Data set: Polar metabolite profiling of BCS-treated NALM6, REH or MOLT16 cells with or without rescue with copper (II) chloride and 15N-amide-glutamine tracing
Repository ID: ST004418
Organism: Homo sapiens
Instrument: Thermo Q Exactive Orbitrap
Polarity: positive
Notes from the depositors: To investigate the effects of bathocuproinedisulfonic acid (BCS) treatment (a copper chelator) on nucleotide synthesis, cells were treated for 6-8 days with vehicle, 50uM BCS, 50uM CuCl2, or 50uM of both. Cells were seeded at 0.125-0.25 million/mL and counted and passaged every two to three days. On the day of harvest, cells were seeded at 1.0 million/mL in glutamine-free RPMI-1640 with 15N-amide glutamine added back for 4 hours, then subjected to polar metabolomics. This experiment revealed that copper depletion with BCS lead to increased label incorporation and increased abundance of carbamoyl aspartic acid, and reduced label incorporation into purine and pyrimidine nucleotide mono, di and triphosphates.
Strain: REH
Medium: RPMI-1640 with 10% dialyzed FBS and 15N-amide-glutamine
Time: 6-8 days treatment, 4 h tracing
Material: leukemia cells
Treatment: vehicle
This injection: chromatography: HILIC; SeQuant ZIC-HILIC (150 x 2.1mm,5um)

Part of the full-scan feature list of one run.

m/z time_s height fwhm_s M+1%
86.080 7 6.9e5 14 -
98.048 9 2.2e5 6 -
124.051 10 4.5e5 15 -
154.990 10 4.1e5 23 -
226.093 10 8.0e4 26 -
228.109 10 7.5e4 23 -
212.103 10 6.8e4 20 -
162.103 13 8.5e4 84 -
245.150 15 7.4e4 17 -
249.109 15 7.1e4 17 -
396.197 25 7.7e4 12 -
152.034 25 6.9e4 29 -
124.051 30 3.3e5 14 -
300.200 30 7.4e4 59 -
295.210 30 6.8e4 15 -
99.068 31 1.0e5 44 -
201.135 31 7.5e4 20 -
138.055 36 6.9e4 24 -
124.051 42 4.3e5 27 -
200.103 42 1.4e5 42 -
249.109 42 1.1e5 20 -
194.093 42 1.0e5 23 -
196.083 42 1.0e5 75 -
162.088 42 8.2e4 20 -
275.124 42 7.9e4 20 -
267.083 42 7.9e4 75 -
169.097 42 7.1e4 23 -
124.082 43 4.9e5 12 -
82.053 43 4.2e5 18 -
242.125 43 9.7e4 23 -
228.109 43 9.2e4 29 -
384.294 43 6.9e4 14 -
279.092 45 8.3e4 30 -
124.082 46 4.3e5 33 -
115.087 48 8.1e5 17 -
86.084 48 5.4e5 24 -
99.092 48 5.0e5 35 -
124.095 48 1.2e5 57 -
221.114 48 1.2e5 60 -
158.056 48 9.5e4 60 -
266.124 48 8.7e4 24 -
171.077 48 8.2e4 59 -
253.140 48 8.1e4 35 -
223.130 48 7.5e4 21 -
239.125 48 7.4e4 11 -
203.104 49 7.8e4 38 -
234.098 51 1.0e5 53 -
70.065 51 9.7e4 48 -
161.092 51 8.6e4 14 -
219.057 51 7.6e4 42 -
136.087 52 8.0e5 63 8
127.098 52 1.6e5 23 -
196.108 52 1.1e5 32 -
350.156 52 9.9e4 11 -
237.109 52 8.4e4 30 -
277.140 52 8.2e4 23 -
155.118 52 8.0e4 50 -
128.034 52 7.6e4 14 -
362.156 52 7.4e4 18 -
201.135 52 7.4e4 17 -
315.174 52 7.2e4 36 -
113.082 52 7.1e4 17 -
179.112 52 7.0e4 24 -
237.196 54 5.5e5 72 -
88.095 54 8.0e4 23 -
245.150 54 8.0e4 17 -
166.117 54 7.7e4 50 -
213.135 54 7.5e4 45 -
191.093 55 1.9e5 33 -
199.083 55 1.6e5 59 -
250.129 55 1.4e5 14 -
188.103 55 1.3e5 32 -
145.061 55 9.5e4 59 -
245.114 55 9.3e4 41 -
166.061 55 9.3e4 32 -
153.103 55 8.7e4 42 -
193.072 55 8.3e4 29 -
173.092 55 8.2e4 36 -
198.124 55 8.0e4 20 -
237.146 55 7.5e4 51 -
202.083 55 7.0e4 20 -
152.093 57 1.1e5 33 -
142.134 57 1.0e5 32 -
86.072 57 1.0e5 32 -
259.129 57 6.8e4 53 -
238.199 60 9.6e4 69 -
205.086 63 7.9e4 35 -
225.098 64 1.4e5 35 -
302.243 64 8.0e4 20 -
271.095 64 6.9e4 8 -
99.079 67 5.1e5 63 -
124.125 67 1.8e5 18 -
99.068 69 1.4e5 15 -
96.068 69 7.3e4 20 -
212.151 69 6.7e4 26 -
164.119 70 7.5e4 29 -
129.122 70 7.3e4 29 -
294.115 72 8.2e4 38 -
200.165 72 6.8e4 83 -
99.068 75 1.0e5 12 -
